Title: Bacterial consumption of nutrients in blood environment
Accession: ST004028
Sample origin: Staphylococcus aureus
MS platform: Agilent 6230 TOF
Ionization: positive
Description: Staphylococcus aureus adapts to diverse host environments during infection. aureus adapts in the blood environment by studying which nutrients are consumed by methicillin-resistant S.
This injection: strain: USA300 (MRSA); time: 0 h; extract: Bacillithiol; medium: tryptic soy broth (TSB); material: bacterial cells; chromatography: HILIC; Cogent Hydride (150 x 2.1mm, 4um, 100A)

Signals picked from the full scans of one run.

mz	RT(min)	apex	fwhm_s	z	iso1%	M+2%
222.100	2.46	2.1e5	10	1	11	4
79.021	2.46	5.3e4	10	-	-	-
311.137	2.47	1.2e5	8	1	14	-
227.179	2.47	9.8e4	9	-	-	-
289.155	2.47	4.8e4	9	-	-	-
249.162	2.47	3.8e4	9	-	-	-
365.116	2.54	3.8e4	5	-	-	-
305.166	2.61	4.0e4	29	-	-	-
284.103	2.62	7.3e4	9	-	-	-
79.021	2.71	5.1e4	10	-	-	-
227.179	2.72	1.1e5	9	-	-	-
249.162	2.72	4.7e4	9	-	-	-
228.200	2.74	3.9e4	137	-	-	-
311.138	2.76	9.0e4	9	1	14	-
289.156	2.76	4.6e4	9	-	-	-
279.163	2.77	3.7e4	139	-	-	-
284.103	2.86	7.9e4	9	-	-	-
121.116	2.92	7.7e4	18	-	-	-
537.516	2.97	9.3e4	117	-	-	-
124.080	3.11	8.6e4	5	1	10	-
731.485	3.17	4.8e4	107	1	44	-
123.056	3.29	1.0e6	8	-	-	-
353.125	3.29	1.6e5	226	-	-	-
164.084	3.29	9.3e4	9	-	-	-
124.078	3.29	9.3e4	4	-	-	-
172.125	3.29	4.0e4	195	-	-	-
181.101	3.29	3.9e4	9	-	-	-
409.188	3.32	1.7e5	225	-	-	-
121.115	3.40	8.4e4	25	-	-	-
384.351	3.60	6.2e4	189	-	-	-
745.500	3.60	4.7e4	117	-	-	-
551.507	3.67	7.1e4	106	-	-	-
847.552	3.69	4.0e4	13	1	49	18
384.159	3.77	7.2e4	331	-	-	-
259.108	3.80	4.2e4	10	-	-	-
399.309	3.94	5.4e4	372	-	-	-
847.552	4.00	5.2e4	11	1	46	15
101.071	4.19	1.7e6	197	-	-	-
121.117	4.19	7.5e4	15	-	-	-
565.538	4.19	4.9e4	146	1	40	-
475.329	4.32	2.0e5	10	-	-	-
453.348	4.32	4.9e4	10	1	33	-
132.133	4.42	5.2e4	32	-	-	-
124.086	4.50	9.9e4	108	1	14	-
278.215	4.57	6.1e4	238	-	-	-
179.097	4.57	4.4e4	285	-	-	-
475.329	4.60	2.5e5	10	1	38	8
250.097	4.60	9.7e4	23	-	-	-
453.348	4.60	5.1e4	10	1	35	-
151.091	4.60	4.1e4	20	-	-	-
144.983	4.65	6.5e4	98	-	-	-
178.126	4.65	4.6e4	49	-	-	-
87.055	4.67	6.4e4	94	-	-	-
97.005	4.69	8.7e4	127	-	-	-
272.262	4.70	4.4e4	27	1	19	-
79.989	4.75	1.4e5	131	-	-	-
111.066	4.80	5.6e4	113	-	-	-
282.124	4.85	3.9e5	16	1	14	-
298.101	4.85	8.1e4	15	1	18	-
204.091	4.92	5.7e4	16	-	-	-
239.228	4.94	4.5e4	103	1	19	-
77.078	4.95	7.8e4	237	-	-	-
468.444	4.97	1.1e5	33	1	33	-
516.248	5.00	5.5e4	77	1	44	12
736.544	5.05	4.1e4	127	1	61	-
183.164	5.10	4.7e4	83	-	-	-
532.421	5.12	5.3e4	227	-	-	-
69.045	5.12	4.6e4	95	-	-	-
268.108	5.15	4.9e5	14	1	17	3
152.060	5.27	2.1e5	13	1	8	-
174.041	5.29	1.1e5	15	-	-	-
215.069	5.29	3.7e4	15	-	-	-
440.414	5.34	2.2e5	28	1	30	5
163.086	5.39	2.3e5	97	-	-	-
146.070	5.39	1.3e5	97	-	-	-
355.285	5.39	3.7e4	232	-	-	-
76.076	5.40	1.9e6	168	-	-	-
173.080	5.42	1.4e5	120	-	-	-
105.042	5.44	3.0e6	96	-	-	-
122.058	5.44	2.9e6	129	1	6	-
64.016	5.44	2.2e6	128	1	3	-
81.031	5.44	1.1e6	129	1	4	-
139.074	5.44	6.6e5	128	1	7	-
282.125	5.50	4.3e4	16	1	18	-
482.278	5.67	4.0e4	305	1	35	-
265.089	5.70	7.1e5	19	1	12	6
287.072	5.70	1.3e5	19	1	11	7
205.100	5.70	1.2e5	17	-	-	-
166.088	5.74	1.0e6	19	1	11	-
120.087	5.74	5.4e4	14	-	-	-
224.131	5.75	7.2e4	19	1	17	-
88.040	5.75	4.4e4	20	-	-	-
74.024	5.75	4.1e4	19	-	-	-
134.045	5.77	1.1e6	19	1	5	-
175.073	5.77	1.5e5	19	-	-	-
192.089	5.77	9.3e4	19	-	-	-
182.084	5.77	4.5e4	19	-	-	-
333.032	5.80	3.9e4	12	-	-	-
207.116	5.82	2.0e5	31	-	-	-
178.011	5.82	4.6e4	20	-	-	-
538.394	5.92	4.7e4	97	-	-	-
150.060	6.04	4.5e5	15	-	-	-
132.102	6.09	5.8e6	18	1	8	-
190.146	6.09	5.5e5	17	1	12	-
86.096	6.09	4.8e5	17	-	-	-
261.129	6.09	1.5e5	14	1	18	-
552.080	6.09	7.4e4	20	-	-	-
226.087	6.09	4.4e4	25	-	-	-
87.096	6.09	4.1e4	21	-	-	-
173.131	6.10	1.7e6	17	1	10	1
186.018	6.10	8.8e4	9	-	-	-
186.056	6.10	4.6e4	9	-	-	-
148.062	6.12	5.6e6	13	1	6	-
317.100	6.12	2.4e5	9	1	14	-
189.090	6.12	2.1e5	14	1	10	30
130.051	6.12	1.7e5	13	1	8	-
84.044	6.12	1.5e5	13	1	6	-
170.044	6.12	1.4e5	9	-	-	-
206.106	6.12	9.9e4	13	-	-	-
192.027	6.12	9.0e4	23	1	6	-
295.121	6.12	7.2e4	4	-	-	-
102.056	6.14	1.4e5	11	-	-	-
361.063	6.14	1.2e5	22	1	13	-
574.062	6.14	5.2e4	22	1	20	-
230.116	6.14	4.4e4	9	1	20	-
222.116	6.15	2.2e5	15	1	20	-
231.173	6.17	7.7e4	23	1	20	-
383.046	6.17	7.6e4	22	-	-	-
430.248	6.22	7.7e5	18	1	24	5
367.242	6.27	4.8e5	138	1	26	4
102.089	6.27	9.2e4	39	-	-	-
173.081	6.35	1.1e5	26	-	-	-
188.201	6.35	7.0e4	15	-	-	-
228.235	6.37	9.0e4	21	1	17	-
118.086	6.42	2.1e6	14	-	-	-
159.114	6.42	3.6e5	14	-	-	-
72.080	6.42	2.4e5	14	-	-	-
176.130	6.42	1.6e5	13	1	13	-
537.398	6.44	1.9e5	24	1	36	12
272.190	6.44	1.5e5	19	-	-	-
180.102	6.44	1.2e5	33	-	-	-
559.520	6.44	7.5e4	27	1	39	-
162.078	6.47	6.2e4	10	-	-	-
106.045	6.49	1.7e5	31	1	4	-
188.130	6.50	7.2e5	13	-	-	-
179.118	6.50	1.1e5	16	-	-	-
120.067	6.50	1.1e5	9	-	-	-
146.115	6.50	9.0e4	17	-	-	-
261.143	6.50	4.9e4	23	-	-	-
358.984	6.52	4.0e4	23	1	18	60
189.128	6.54	1.2e5	11	1	14	-
471.109	6.54	1.1e5	27	1	24	68
406.333	6.54	5.5e4	26	-	-	-
144.982	6.55	2.8e5	14	1	6	44
189.091	6.55	1.6e5	10	-	-	-
138.091	6.55	1.3e5	14	-	-	-
415.047	6.55	1.3e5	26	1	19	66
58.065	6.55	7.9e4	11	-	-	-
131.961	6.55	4.3e4	15	-	-	-
282.124	6.59	6.9e4	13	-	-	-
280.096	6.59	6.0e4	11	-	-	-
90.055	6.60	2.5e6	9	1	4	-
148.097	6.60	3.1e5	10	1	8	-
330.231	6.60	1.1e5	13	1	23	-
229.157	6.60	7.0e4	10	-	-	-
132.092	6.60	4.6e4	9	-	-	-
865.627	6.60	4.5e4	11	1	53	18
116.070	6.62	1.7e6	6	-	-	-
131.082	6.62	6.7e5	10	-	-	-
157.099	6.62	1.4e5	6	-	-	-
204.090	6.62	4.9e4	7	-	-	-
171.151	6.64	9.3e5	10	1	11	-
178.075	6.64	6.2e5	11	-	-	-
174.114	6.64	1.7e5	7	-	-	-
113.071	6.64	1.6e5	10	-	-	-
136.063	6.64	1.6e5	12	1	8	-
156.139	6.64	1.1e5	9	-	-	-
70.065	6.64	1.1e5	10	-	-	-
158.098	6.64	3.7e4	7	-	-	-
104.070	6.65	5.4e6	8	-	-	-
145.098	6.65	7.9e5	9	-	-	-
162.113	6.65	4.3e5	10	-	-	-
679.513	6.65	1.7e5	8	1	43	11
146.093	6.65	8.5e4	6	-	-	-
153.065	6.65	4.6e4	8	-	-	-
160.109	6.67	7.4e5	9	1	10	-
134.032	6.67	9.7e4	7	-	-	-
254.131	6.67	3.9e4	8	-	-	-
316.216	6.69	5.0e5	10	1	18	4
248.225	6.69	1.6e5	8	1	16	-
230.166	6.69	5.1e4	7	-	-	-
130.098	6.70	8.7e5	10	-	-	-
752.602	6.70	7.1e4	8	1	46	-
464.233	6.70	4.3e4	10	1	33	-
360.243	6.70	4.2e4	9	-	-	-
112.086	6.70	4.1e4	10	-	-	-
701.497	6.72	1.6e6	15	1	45	10
186.162	6.72	1.9e5	7	1	13	-
194.120	6.72	1.5e5	11	-	-	-
738.561	6.72	4.4e4	7	1	41	-
210.223	6.72	4.3e4	7	-	-	-
195.119	6.72	3.7e4	9	-	-	-
183.164	6.74	1.8e5	8	1	16	-
185.154	6.74	8.8e4	8	-	-	-
176.139	6.74	3.7e4	9	-	-	-
178.135	6.75	1.2e6	9	1	13	2
115.123	6.75	3.1e5	13	-	-	-
162.079	6.75	1.5e5	8	-	-	-
74.097	6.77	1.7e7	13	1	5	-
150.129	6.77	2.4e5	9	1	13	-
132.139	6.77	1.7e5	13	1	12	-
218.083	6.79	4.5e4	10	1	15	12
482.276	6.80	5.3e4	11	1	29	-
426.215	6.80	4.3e4	11	1	25	-
102.127	6.87	3.1e5	50	1	8	-
128.107	6.87	4.3e4	17	-	-	-
122.092	6.89	1.1e6	9	1	8	-
294.943	7.09	1.1e5	124	1	6	-
498.905	7.10	7.7e4	83	1	9	-
634.878	7.10	5.4e4	82	-	-	-
838.838	7.10	4.8e4	82	-	-	-
701.497	7.14	1.0e6	13	1	43	10
226.955	7.14	2.4e5	108	-	-	-
769.482	7.14	8.9e4	14	1	44	14
702.865	7.14	6.2e4	81	1	12	-
837.468	7.14	4.3e4	15	1	45	14
498.222	7.14	4.3e4	14	2	44	-
566.892	7.15	6.5e4	83	1	10	-
199.993	7.15	5.8e4	126	1	6	-
770.852	7.15	4.7e4	83	-	-	-
362.931	7.17	1.1e5	88	1	7	-
906.825	7.17	4.0e4	80	-	-	-
430.918	7.19	9.5e4	86	-	-	-
116.073	7.27	3.8e4	15	-	-	-
158.965	7.57	1.5e5	130	-	-	-
190.048	7.60	1.2e5	160	-	-	-
173.032	7.60	1.1e5	164	-	-	-
173.078	7.60	1.0e5	76	1	8	-
537.398	7.88	4.8e4	75	-	-	-
74.060	7.97	7.3e6	119	1	4	-
177.137	8.07	1.5e5	12	-	-	-
208.058	8.23	1.6e5	17	1	8	-
344.035	8.23	4.7e4	17	-	-	-
257.151	8.25	7.3e6	21	1	12	2
118.086	8.25	2.6e6	18	1	6	1
374.231	8.25	1.1e5	12	1	20	4
325.139	8.25	9.3e4	14	1	13	-
442.218	8.25	5.3e4	12	1	22	-
235.169	8.27	2.0e5	11	1	13	2
247.241	8.27	1.7e5	23	1	15	-
276.047	8.27	6.8e4	17	1	9	-
191.178	8.28	6.4e4	24	-	-	-
273.125	8.37	1.8e5	19	1	13	9
202.183	8.68	4.1e4	24	1	17	-
90.976	8.70	4.2e5	159	1	2	-
132.003	8.70	2.9e5	160	-	-	-
173.077	8.70	7.6e4	19	1	8	-
415.047	8.70	4.1e4	28	-	-	-
149.019	8.75	1.3e5	159	-	-	-
141.110	8.75	3.8e4	15	-	-	-
471.109	8.75	3.8e4	27	1	26	66
177.137	8.80	3.0e5	29	-	-	-
344.035	8.97	4.2e4	16	-	-	-
276.047	8.98	7.3e4	16	1	9	-
235.169	9.00	4.9e5	11	1	13	2
191.178	9.00	3.9e5	18	1	12	1
374.231	9.00	2.5e5	11	1	19	4
208.059	9.00	2.1e5	16	1	8	-
198.113	9.00	1.6e5	27	1	11	-
491.309	9.00	1.3e5	9	1	22	5
325.139	9.00	1.1e5	14	1	12	-
442.218	9.00	8.6e4	12	1	20	5
559.296	9.00	3.7e4	10	1	28	-
257.151	9.02	8.4e6	20	1	12	2
118.086	9.02	5.2e6	16	1	6	1
140.069	9.02	2.8e6	26	1	6	1
181.097	9.02	2.8e5	28	1	9	2
247.242	9.02	2.7e5	18	1	16	-
273.125	9.05	7.2e5	19	1	12	9
294.216	9.08	1.3e5	20	1	18	3
927.661	9.10	1.6e5	13	1	56	17
156.044	9.22	1.1e6	17	1	6	8
177.137	9.23	3.5e5	17	-	-	-
471.110	9.35	4.6e4	96	-	-	-
475.331	9.40	2.7e5	14	2	57	-
483.317	9.42	1.2e5	14	2	58	-
130.160	9.47	2.1e6	189	1	10	-
371.247	9.53	1.2e5	37	1	22	-
415.047	9.53	5.2e4	108	1	22	-
202.183	9.57	1.0e5	28	1	14	-
74.096	9.58	8.3e6	179	1	5	-
162.113	9.72	5.0e4	17	-	-	-
162.079	9.80	4.2e4	19	-	-	-
97.005	9.85	1.1e6	74	1	4	8
138.036	9.85	1.6e5	78	-	-	-
81.988	9.85	1.2e5	63	-	-	-
399.126	9.85	9.2e4	66	1	23	-
106.950	9.88	8.0e4	56	-	-	-
79.990	9.90	1.5e6	73	1	3	-
121.016	9.90	1.0e5	70	-	-	-
155.053	9.90	5.9e4	80	-	-	-
147.978	9.90	3.9e4	50	-	-	-
189.055	9.95	6.3e4	77	-	-	-
229.135	10.00	7.0e4	26	-	-	-
257.106	10.15	5.1e4	25	-	-	-
553.372	10.27	8.0e4	68	1	38	-
254.165	10.37	4.5e5	27	1	14	3
102.126	10.53	2.2e5	146	-	-	-
115.123	10.63	8.2e4	182	-	-	-
60.078	10.73	2.4e5	24	-	-	-
257.105	10.77	1.6e5	12	1	14	-
235.125	10.77	4.6e4	14	-	-	-
273.080	10.77	4.3e4	11	-	-	-
298.133	10.78	3.9e4	12	1	22	-
104.107	10.80	2.6e6	18	-	-	-
223.078	10.97	2.2e5	7	1	12	7
90.091	11.02	5.8e4	120	-	-	-
173.080	11.05	1.1e5	144	1	8	-
101.072	11.07	4.1e5	183	-	-	-
60.077	11.13	1.9e5	12	-	-	-
106.084	11.15	7.0e4	13	-	-	-
104.107	11.22	4.6e6	9	-	-	-
141.114	11.32	2.7e5	50	1	10	-
264.106	11.33	4.7e4	13	-	-	-
150.130	11.38	3.8e4	114	-	-	-
132.140	11.40	5.6e4	183	-	-	-
230.188	11.43	6.0e4	7	-	-	-
149.130	11.47	2.9e5	67	-	-	-
131.116	11.52	1.1e5	70	-	-	-
247.169	11.53	4.9e4	23	1	18	-
424.197	11.55	6.0e4	7	1	21	-
230.187	11.63	6.7e4	4	-	-	-
156.076	11.78	8.6e4	13	-	-	-
134.118	11.81	5.0e4	164	-	-	-
229.158	11.88	1.5e5	25	-	-	-
175.121	11.98	9.7e5	11	1	9	-
197.112	11.98	8.2e4	13	1	14	-
292.202	11.98	6.4e4	7	-	-	-
296.122	12.00	9.0e4	9	-	-	-
174.126	12.05	1.4e5	12	-	-	-
194.121	12.05	6.3e4	180	-	-	-
147.114	12.06	8.8e5	12	1	9	-
130.088	12.06	5.9e4	14	-	-	-
169.088	12.08	3.7e4	101	-	-	-
61.052	12.10	3.7e4	76	-	-	-
121.117	12.13	8.3e4	58	-	-	-
188.142	12.16	8.9e5	9	1	10	1
120.108	12.16	6.1e4	59	-	-	-
178.126	12.16	5.5e4	168	-	-	-
129.102	12.16	4.7e4	78	-	-	-
143.120	12.16	4.2e4	26	-	-	-
164.090	12.16	4.0e4	145	-	-	-
181.065	12.18	5.7e4	11	-	-	-
61.029	12.18	4.9e4	59	-	-	-
181.100	12.18	3.8e4	24	-	-	-
110.020	12.23	1.9e5	11	-	-	-
89.507	12.23	9.4e4	10	-	-	-
94.571	12.23	6.7e4	8	-	-	-
82.998	12.23	4.3e4	11	-	-	-
179.090	12.23	3.8e4	15	-	-	-
118.529	12.25	5.5e4	11	-	-	-
114.018	12.25	5.3e4	8	-	-	-
144.983	12.25	4.9e4	190	-	-	-
95.045	12.25	4.8e4	17	-	-	-
190.983	12.25	3.8e4	8	-	-	-
94.045	12.26	2.6e5	21	-	-	-
103.054	12.26	2.1e5	21	1	9	-
91.047	12.26	1.6e5	26	-	-	-
103.552	12.26	1.3e5	22	-	-	-
75.529	12.26	1.3e5	21	-	-	-
73.532	12.26	1.2e5	21	-	-	-
82.540	12.26	1.1e5	17	-	-	-
91.546	12.26	9.9e4	25	-	-	-
83.522	12.26	7.9e4	31	-	-	-
315.305	12.26	6.8e4	12	1	22	-
94.546	12.26	6.6e4	20	-	-	-
128.573	12.26	6.1e4	6	-	-	-
182.989	12.26	5.2e4	10	-	-	-
241.033	12.26	4.6e4	10	-	-	-
75.013	12.26	4.3e4	19	-	-	-
200.008	12.26	4.2e4	7	-	-	-
61.526	12.26	4.2e4	22	-	-	-
224.016	12.26	4.1e4	10	-	-	-
168.052	12.28	1.6e5	28	-	-	-
67.022	12.28	5.4e4	22	-	-	-
226.093	12.30	1.8e5	31	-	-	-
127.029	12.30	1.5e5	30	-	-	-
214.095	12.30	7.9e4	30	-	-	-
185.068	12.31	4.1e5	30	-	-	-
243.108	12.31	2.4e5	9	-	-	-
245.118	12.31	1.0e5	23	-	-	-
231.108	12.31	9.7e4	32	-	-	-
187.074	12.31	8.2e4	31	-	-	-
228.105	12.31	7.6e4	9	-	-	-
226.015	12.31	7.1e4	11	-	-	-
112.018	12.31	6.9e4	12	-	-	-
184.988	12.31	5.8e4	12	-	-	-
91.507	12.31	4.8e4	16	-	-	-
362.303	12.31	4.0e4	10	2	43	-
151.036	12.31	3.9e4	14	-	-	-
